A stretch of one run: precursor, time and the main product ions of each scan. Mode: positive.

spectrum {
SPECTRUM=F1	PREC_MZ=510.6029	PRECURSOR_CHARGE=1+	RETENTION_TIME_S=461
150.0802=24
162.1564=41
163.1409=134
164.1471=32
191.1377=167
192.1386=424
193.1328=141
209.2173=65
210.1260=999
211.1272=61
462.7659=34
463.6587=251
490.7003=41
491.7009=406
493.4435=46
}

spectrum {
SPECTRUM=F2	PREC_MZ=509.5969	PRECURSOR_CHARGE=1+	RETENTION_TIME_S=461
133.0843=82
134.0907=32
149.0793=27
150.0854=24
162.1109=302
163.1171=584
164.1233=216
190.0837=92
191.0900=838
191.1119=31
192.0961=999
193.1022=234
209.1227=470
210.1290=507
509.5972=21
}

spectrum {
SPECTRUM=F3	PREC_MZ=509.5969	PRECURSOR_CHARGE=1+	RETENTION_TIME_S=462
133.0819=36
149.1073=38
150.0889=26
162.1254=145
163.1472=168
164.1425=28
190.1648=76
191.1050=446
192.0953=545
193.1029=114
209.0970=917
210.1151=999
211.1517=48
453.1574=32
461.7989=35
489.7220=42
490.6981=549
492.5871=25
}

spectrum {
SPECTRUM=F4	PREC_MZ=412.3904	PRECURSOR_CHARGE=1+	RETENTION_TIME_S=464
141.1044=392
159.1353=384
185.0052=100
221.0115=120
227.0963=114
239.1088=399
255.2438=85
269.1102=277
294.3277=160
301.1586=573
325.2029=143
352.2916=303
353.1985=296
354.3263=603
355.3185=92
366.3610=105
370.1823=236
374.3438=147
376.3456=241
380.0677=99
394.2491=999
395.2918=886
}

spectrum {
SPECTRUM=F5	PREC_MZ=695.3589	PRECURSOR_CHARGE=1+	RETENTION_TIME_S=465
399.1716=25
440.9911=48
549.0132=30
582.3392=28
598.1807=28
609.3176=35
619.4064=42
635.4844=44
637.3730=215
638.3769=54
639.2961=52
651.6428=30
656.3690=70
657.3133=150
659.1281=156
659.9251=41
663.4494=31
677.5374=95
678.5344=33
686.6945=999
687.3510=294
688.1253=44
}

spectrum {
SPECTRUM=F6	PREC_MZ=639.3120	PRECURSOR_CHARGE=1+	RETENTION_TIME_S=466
337.0247=31
338.0281=34
339.0291=24
393.0875=48
394.0907=87
395.0924=73
470.1218=22
471.1233=30
525.1814=23
526.1844=162
527.1870=314
582.2478=251
583.2501=999
639.3136=150
}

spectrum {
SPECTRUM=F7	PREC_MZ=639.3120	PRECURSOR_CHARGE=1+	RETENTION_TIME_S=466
526.3231=39
527.2697=22
581.6833=188
582.4018=999
583.0621=530
}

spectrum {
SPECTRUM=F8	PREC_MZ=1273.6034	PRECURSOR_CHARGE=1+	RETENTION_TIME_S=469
103.0545=31
105.0110=24
120.1138=26
148.0632=26
156.1966=27
186.7824=28
272.9655=25
276.7677=30
393.0857=100
413.0319=37
418.1938=29
525.1797=295
581.2437=999
637.3088=237
830.8580=28
832.6205=30
834.7792=27
849.9098=28
869.3802=27
918.3775=28
1062.4861=35
1167.9728=35
}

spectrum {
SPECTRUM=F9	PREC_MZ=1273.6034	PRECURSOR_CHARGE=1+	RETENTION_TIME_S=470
469.1949=22
525.1572=124
581.2325=385
637.2903=999
637.9233=25
}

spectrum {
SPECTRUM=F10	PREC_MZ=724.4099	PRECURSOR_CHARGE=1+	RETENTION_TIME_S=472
406.2622=200
437.2498=124
445.0122=86
449.3244=139
472.0656=96
513.5142=107
546.6440=72
637.3980=487
638.3298=999
654.3842=174
657.2174=68
661.7163=104
664.6309=123
665.5113=86
668.2062=223
680.5701=81
686.8342=158
692.4406=66
694.2251=138
705.5305=193
706.5603=259
707.5384=726
}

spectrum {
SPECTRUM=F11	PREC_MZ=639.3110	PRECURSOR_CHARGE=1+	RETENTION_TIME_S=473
337.0244=27
338.0282=30
339.0292=22
393.0875=49
394.0907=82
395.0925=63
470.1197=21
471.1248=29
525.1832=23
526.1842=155
527.1870=292
582.2477=258
583.2500=999
639.3140=140
}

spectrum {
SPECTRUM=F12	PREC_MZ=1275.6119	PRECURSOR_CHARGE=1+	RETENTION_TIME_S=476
469.0363=21
470.1523=20
525.1757=140
526.1548=117
527.1923=46
581.2277=293
582.2225=365
583.2167=173
637.2906=690
638.3053=999
639.2950=560
}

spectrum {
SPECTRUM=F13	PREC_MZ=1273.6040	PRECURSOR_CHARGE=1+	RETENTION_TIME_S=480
98.9480=34
130.0672=43
138.0537=37
192.2048=52
337.0204=63
369.0049=42
370.1517=42
393.0896=91
433.9092=43
474.5716=43
493.7703=48
525.1835=238
543.6780=39
581.2428=999
584.0250=44
637.3056=225
653.1291=44
653.6634=43
}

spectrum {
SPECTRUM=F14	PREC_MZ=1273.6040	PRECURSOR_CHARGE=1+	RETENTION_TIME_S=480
525.1489=110
581.2465=393
637.2960=999
}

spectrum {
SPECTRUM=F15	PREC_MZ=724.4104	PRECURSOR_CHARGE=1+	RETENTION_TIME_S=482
232.1736=194
402.4702=131
453.2853=126
481.5711=143
515.6842=262
577.5197=136
595.7958=142
602.5972=135
637.4769=273
638.5154=320
639.3390=177
642.5286=435
665.4457=228
666.5875=157
668.4179=187
680.4733=379
690.5571=195
694.4888=336
705.6997=239
706.5524=999
707.5987=777
716.2196=321
}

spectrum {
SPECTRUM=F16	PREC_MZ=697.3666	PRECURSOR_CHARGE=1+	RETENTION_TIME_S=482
563.0024=27
609.2769=23
623.4723=21
625.9468=267
626.5977=73
637.3134=999
638.4016=126
639.5381=44
641.3828=35
659.2238=98
679.4363=58
689.1570=216
}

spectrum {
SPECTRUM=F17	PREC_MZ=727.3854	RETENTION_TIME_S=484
311.6641=24
369.1830=121
385.2709=21
525.1554=22
557.2101=55
613.2709=437
669.3335=999
727.3871=263
}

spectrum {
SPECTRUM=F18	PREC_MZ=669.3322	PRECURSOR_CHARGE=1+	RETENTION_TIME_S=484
181.0265=209
189.0316=34
227.0474=37
245.0944=77
283.1100=130
313.1208=318
339.1729=29
353.1888=26
369.1837=999
383.1991=34
501.1457=41
557.2075=530
613.2707=802
669.3339=311
}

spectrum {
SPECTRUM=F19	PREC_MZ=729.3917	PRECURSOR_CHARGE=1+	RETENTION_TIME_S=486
166.1795=49
187.0569=48
313.1229=85
369.1836=243
370.1872=215
389.2200=48
467.0959=50
469.0886=73
497.0414=54
525.1616=91
557.2067=137
558.2156=162
613.2690=356
614.2741=799
615.2755=292
669.3290=145
670.3342=999
671.3385=471
}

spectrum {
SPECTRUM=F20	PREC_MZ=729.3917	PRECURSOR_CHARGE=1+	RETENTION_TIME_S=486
669.4190=173
670.3972=999
671.3911=203
}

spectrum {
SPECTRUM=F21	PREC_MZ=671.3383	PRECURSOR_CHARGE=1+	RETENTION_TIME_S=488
181.0265=254
182.0300=55
189.0315=39
227.0473=36
245.0945=76
246.0979=50
283.1100=100
284.1135=81
313.1209=250
314.1241=230
315.1263=58
369.1837=676
370.1868=896
371.1895=303
502.1483=31
557.2078=143
558.2113=557
559.2138=316
613.2703=131
614.2742=999
615.2764=668
671.3397=376
}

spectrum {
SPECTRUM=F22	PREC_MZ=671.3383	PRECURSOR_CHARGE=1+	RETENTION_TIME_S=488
369.2151=43
370.1834=54
558.2166=62
559.2576=25
613.7257=259
614.3818=999
615.1921=330
}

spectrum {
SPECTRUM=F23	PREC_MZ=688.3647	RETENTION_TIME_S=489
104.9052=341
174.0485=297
184.0742=999
343.3266=283
355.8979=297
458.7127=292
501.1291=280
511.0432=326
577.4511=325
654.5927=266
679.4347=283
}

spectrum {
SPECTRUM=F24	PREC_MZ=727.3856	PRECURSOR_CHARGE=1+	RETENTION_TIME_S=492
131.9818=37
162.0789=46
175.0818=48
178.8049=41
322.6734=58
341.1297=47
369.1827=394
400.1267=59
538.3448=69
542.1653=52
557.1973=138
611.9269=57
613.2699=809
669.3326=999
}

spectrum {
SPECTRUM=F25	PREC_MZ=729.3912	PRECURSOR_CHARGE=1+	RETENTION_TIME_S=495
669.3430=138
670.3328=999
671.3269=450
}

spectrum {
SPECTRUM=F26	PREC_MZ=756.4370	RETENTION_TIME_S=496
538.1760=24
591.1528=22
635.1629=22
669.3948=999
698.7665=23
700.4156=25
713.6000=25
721.5670=25
738.6922=45
739.4399=318
747.0570=35
747.7067=93
}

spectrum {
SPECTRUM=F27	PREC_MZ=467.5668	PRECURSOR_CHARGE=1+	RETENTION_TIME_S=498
120.0810=347
121.0871=537
167.0927=999
168.0965=26
}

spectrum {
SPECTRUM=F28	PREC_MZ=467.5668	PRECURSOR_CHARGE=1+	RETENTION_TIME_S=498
120.0625=181
121.0831=236
167.0794=999
168.0927=40
449.5478=366
}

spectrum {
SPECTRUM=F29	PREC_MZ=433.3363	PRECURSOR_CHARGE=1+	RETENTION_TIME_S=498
133.0845=27
133.1085=138
134.0905=37
136.1062=37
162.1109=187
163.0950=40
163.1171=626
164.1010=39
190.1058=35
191.1121=85
192.0963=43
204.0993=58
205.1055=999
206.1116=954
223.1385=599
372.3097=63
373.3160=221
414.3208=25
415.3301=31
}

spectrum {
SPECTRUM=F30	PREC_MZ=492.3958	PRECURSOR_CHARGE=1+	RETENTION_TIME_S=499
118.9015=246
164.1238=847
191.8272=257
192.1196=523
305.1080=280
433.2713=999
441.3822=263
465.0767=331
474.3100=222
}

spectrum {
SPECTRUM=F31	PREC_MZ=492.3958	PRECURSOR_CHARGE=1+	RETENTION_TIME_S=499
123.1302=177
193.2016=126
362.2502=112
388.2639=158
403.3064=119
404.3086=117
407.2427=112
415.3581=121
432.1972=371
433.2269=632
434.3490=396
447.3653=814
448.0774=111
450.8250=189
456.5262=139
457.3112=476
463.7145=208
464.5245=918
473.4355=603
474.3138=999
475.3456=758
476.1319=190
}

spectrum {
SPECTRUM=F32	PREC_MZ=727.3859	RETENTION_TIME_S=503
239.0320=137
369.1813=43
371.1256=184
427.1885=999
613.2688=123
615.2114=182
669.3328=240
671.2755=415
}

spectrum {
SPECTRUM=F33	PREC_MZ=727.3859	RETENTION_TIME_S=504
427.1690=448
615.2708=63
642.3338=21
651.5794=29
655.3554=25
666.8363=24
667.5008=48
669.3381=999
671.2991=977
672.0817=26
683.4321=23
691.4910=36
695.5969=21
709.4561=67
710.4254=31
}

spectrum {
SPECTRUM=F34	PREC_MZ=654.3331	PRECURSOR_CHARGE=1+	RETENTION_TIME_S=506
594.3078=48
596.8281=24
598.2291=68
618.4305=27
637.2497=999
}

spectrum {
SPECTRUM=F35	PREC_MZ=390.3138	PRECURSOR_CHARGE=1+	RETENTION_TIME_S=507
319.3372=27
336.3451=999
337.3513=24
354.3604=466
354.9639=23
372.3018=349
}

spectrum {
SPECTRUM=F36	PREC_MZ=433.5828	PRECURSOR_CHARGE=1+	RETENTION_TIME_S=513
133.0521=429
166.0875=73
167.0697=32
386.9320=56
415.4812=999
416.1070=40
}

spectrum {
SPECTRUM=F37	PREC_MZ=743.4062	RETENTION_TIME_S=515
142.9763=341
152.0313=262
523.3406=794
525.1616=396
525.5948=341
609.2744=269
628.2858=408
655.9467=355
684.3495=999
685.3476=522
687.2590=593
}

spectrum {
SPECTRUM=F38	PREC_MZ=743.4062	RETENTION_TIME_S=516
523.4031=41
524.4735=28
657.7379=28
659.1165=75
683.3301=167
684.4003=999
685.3699=812
687.3487=62
707.3567=35
724.5585=52
725.5097=77
726.6157=34
}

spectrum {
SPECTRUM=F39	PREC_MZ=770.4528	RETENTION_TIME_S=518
390.2724=35
530.2271=35
680.5526=41
683.3721=999
685.3475=101
686.1105=79
688.7625=67
693.6492=55
707.2302=63
710.4651=149
711.4194=129
712.5464=158
722.6255=49
726.4803=35
734.6479=73
738.8571=63
745.0235=44
751.9043=100
752.6202=201
753.7208=67
761.2178=47
762.1758=62
}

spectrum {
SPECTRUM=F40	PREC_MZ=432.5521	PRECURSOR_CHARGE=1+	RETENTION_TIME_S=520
91.0603=21
114.0396=40
132.0599=47
133.0758=999
415.1993=52
}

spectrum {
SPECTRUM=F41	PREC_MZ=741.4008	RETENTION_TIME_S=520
170.0565=270
219.1746=851
220.1782=598
255.1027=69
303.1664=276
304.1672=151
309.2791=133
310.2846=57
369.1842=131
369.3904=55
416.8075=63
521.3338=497
522.3382=882
523.3430=109
627.2831=339
659.2955=59
683.3484=999
698.2632=203
699.2695=90
722.4722=63
723.2556=337
724.2650=191
}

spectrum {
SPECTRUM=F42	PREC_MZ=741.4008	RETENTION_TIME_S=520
219.1777=115
220.1603=51
303.2284=58
304.2110=30
495.4857=30
521.3414=179
522.4239=398
523.4178=117
656.4365=31
659.4323=31
680.6966=26
681.4966=79
683.3600=999
684.2979=49
697.5994=41
698.3175=42
699.3403=25
705.2270=34
709.4476=35
722.6276=72
723.4803=242
724.4563=102
}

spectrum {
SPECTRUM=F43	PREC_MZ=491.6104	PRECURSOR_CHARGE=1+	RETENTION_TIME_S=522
95.0849=193
128.9537=122
133.0829=999
163.1447=132
164.9205=311
183.0642=203
271.8633=172
362.0452=155
371.1603=272
401.9721=148
433.1375=121
433.2733=275
475.0040=305
}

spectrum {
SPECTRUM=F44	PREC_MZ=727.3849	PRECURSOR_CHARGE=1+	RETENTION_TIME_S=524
345.2716=52
376.1273=54
427.4567=78
499.6553=48
502.2894=42
539.3455=65
597.3563=43
613.3752=65
617.2578=82
624.5472=43
625.7645=67
634.2842=47
647.2603=98
666.6309=90
667.4666=154
669.3430=999
671.3033=274
695.4404=91
696.4237=47
709.5343=306
710.2564=84
718.4399=49
}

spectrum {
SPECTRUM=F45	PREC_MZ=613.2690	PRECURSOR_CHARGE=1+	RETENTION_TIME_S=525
181.0264=72
189.0315=47
227.0474=52
239.0474=21
241.0631=20
245.0943=79
257.0579=26
283.1100=132
297.1258=28
313.1207=999
327.1362=27
369.1836=278
501.1451=82
557.2072=829
613.2704=365
}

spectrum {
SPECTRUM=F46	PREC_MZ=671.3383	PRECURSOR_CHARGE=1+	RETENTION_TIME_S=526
181.0264=267
182.0297=61
189.0315=35
227.0472=34
245.0943=93
246.0970=49
283.1097=121
284.1129=100
313.1204=261
314.1237=246
315.1259=72
369.1833=701
370.1864=999
371.1891=351
502.1485=39
557.2068=149
558.2107=598
559.2133=366
613.2687=111
614.2732=978
615.2759=822
671.3384=464
}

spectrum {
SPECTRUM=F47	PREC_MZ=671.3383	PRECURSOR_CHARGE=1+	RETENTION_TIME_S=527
369.2554=45
370.2308=55
558.3105=60
559.2724=31
613.6277=179
614.4496=999
615.3015=507
}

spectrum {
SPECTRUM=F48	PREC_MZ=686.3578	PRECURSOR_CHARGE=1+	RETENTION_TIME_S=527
371.0868=109
411.2826=76
424.5168=91
429.6940=115
431.1280=107
459.1484=155
573.6290=135
606.3942=123
610.5822=88
623.6191=255
625.8466=316
626.7477=300
627.6967=347
628.6766=145
630.2324=256
641.0804=102
643.3016=116
654.6694=144
656.6969=146
667.7941=231
668.6945=546
669.4249=999
}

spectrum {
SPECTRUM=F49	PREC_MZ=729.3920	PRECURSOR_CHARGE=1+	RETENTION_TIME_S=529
385.8459=44
539.3611=44
583.3529=46
595.7208=52
599.3237=60
613.3187=128
614.3256=119
631.7220=43
644.3994=67
647.7224=87
669.2838=659
670.4156=999
671.3630=519
673.4030=75
683.6256=46
692.3900=63
693.3959=56
696.6252=59
710.5367=66
711.4141=200
712.5180=93
729.3826=707
}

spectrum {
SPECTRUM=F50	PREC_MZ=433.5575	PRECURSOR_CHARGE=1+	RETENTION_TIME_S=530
114.0663=39
133.0832=999
}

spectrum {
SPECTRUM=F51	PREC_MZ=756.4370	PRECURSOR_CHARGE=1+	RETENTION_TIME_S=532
538.2301=276
655.4665=203
656.5055=300
657.4403=106
669.4132=406
670.6529=143
671.4543=164
674.6769=162
695.3405=143
696.3508=306
697.3970=999
698.4308=766
699.4261=161
700.3578=159
710.6793=103
711.7846=137
720.4619=196
721.5079=97
724.5342=135
737.6815=333
738.4077=303
739.2812=183
}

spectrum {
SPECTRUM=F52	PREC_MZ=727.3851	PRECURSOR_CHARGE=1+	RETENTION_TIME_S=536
377.4315=76
470.3598=54
500.3033=91
505.0775=61
573.4515=207
594.5310=60
595.4822=93
622.4438=87
641.8166=103
645.2891=155
659.0156=61
667.3284=390
668.3858=132
669.3286=999
670.5453=82
683.3309=81
689.1246=64
691.7249=173
695.2446=69
708.6928=124
709.4343=279
710.3909=221
}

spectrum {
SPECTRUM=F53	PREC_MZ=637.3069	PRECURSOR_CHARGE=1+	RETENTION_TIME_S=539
337.0246=71
353.1883=58
393.0872=163
469.1181=47
525.1802=385
581.2426=999
637.2991=109
}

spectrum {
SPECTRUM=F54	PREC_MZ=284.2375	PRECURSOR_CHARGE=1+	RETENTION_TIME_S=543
129.0837=48
163.1888=53
180.1738=45
200.0802=122
209.7663=55
212.0374=42
214.2748=77
224.1911=47
225.1935=44
228.2128=60
234.2463=172
238.2612=69
239.1631=65
240.2374=57
241.2504=45
242.0955=56
248.3127=252
249.2725=246
251.3138=116
257.0935=116
266.2051=999
267.2727=506
}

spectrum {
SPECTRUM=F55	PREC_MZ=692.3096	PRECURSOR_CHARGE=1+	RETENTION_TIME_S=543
163.0158=63
392.9906=120
423.0014=999
441.0114=109
692.3173=58
}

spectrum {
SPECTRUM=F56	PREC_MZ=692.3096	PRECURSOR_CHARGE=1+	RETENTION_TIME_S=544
423.0327=999
673.7480=33
675.2593=862
}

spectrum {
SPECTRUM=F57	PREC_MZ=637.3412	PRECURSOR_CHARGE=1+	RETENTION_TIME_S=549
165.0315=137
229.0994=24
239.0839=22
241.0631=73
297.1256=117
337.0247=26
353.1884=999
393.0873=57
525.1597=80
525.2258=221
581.2184=143
581.2867=863
637.3444=954
}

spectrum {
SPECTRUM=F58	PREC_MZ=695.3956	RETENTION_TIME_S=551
353.1877=58
581.2797=158
637.3429=999
695.3951=428
}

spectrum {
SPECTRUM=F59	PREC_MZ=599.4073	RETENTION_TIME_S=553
133.0861=47
219.1746=914
220.1780=999
221.1810=375
313.1205=64
543.1916=178
}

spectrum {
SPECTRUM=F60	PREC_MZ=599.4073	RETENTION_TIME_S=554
219.1653=946
220.1390=999
221.1295=403
525.5063=37
526.2656=90
539.3472=21
541.2964=21
543.2192=90
580.5629=45
581.5665=256
582.3395=435
}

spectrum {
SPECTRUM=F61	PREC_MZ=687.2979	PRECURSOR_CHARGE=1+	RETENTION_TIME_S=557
198.9927=217
239.0473=25
245.0943=21
331.0868=276
387.1499=694
519.1113=160
575.1742=819
631.2369=999
687.2999=216
}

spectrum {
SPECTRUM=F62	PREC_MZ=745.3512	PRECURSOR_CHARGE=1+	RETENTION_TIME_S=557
275.2529=146
285.1614=94
435.3337=150
483.2854=86
490.5356=153
502.2498=140
567.2560=217
591.1297=146
601.5532=88
630.3499=92
659.4218=85
662.7367=111
685.2474=839
686.8604=116
687.4928=450
699.4264=498
701.5876=318
702.6699=246
706.4603=84
726.3882=129
727.6146=999
728.5105=459
}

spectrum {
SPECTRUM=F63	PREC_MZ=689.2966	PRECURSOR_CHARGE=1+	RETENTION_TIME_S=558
147.1171=26
198.9926=86
200.9895=170
239.0472=35
245.0942=22
331.0866=65
332.0899=60
333.0840=207
387.1498=132
388.1533=185
389.1470=599
520.1144=43
521.1089=142
575.1758=65
576.1775=246
577.1717=772
631.2352=36
632.2402=307
633.2351=999
689.2985=237
}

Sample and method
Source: Homo sapiens
Acquired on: LTQ Velos ETD
This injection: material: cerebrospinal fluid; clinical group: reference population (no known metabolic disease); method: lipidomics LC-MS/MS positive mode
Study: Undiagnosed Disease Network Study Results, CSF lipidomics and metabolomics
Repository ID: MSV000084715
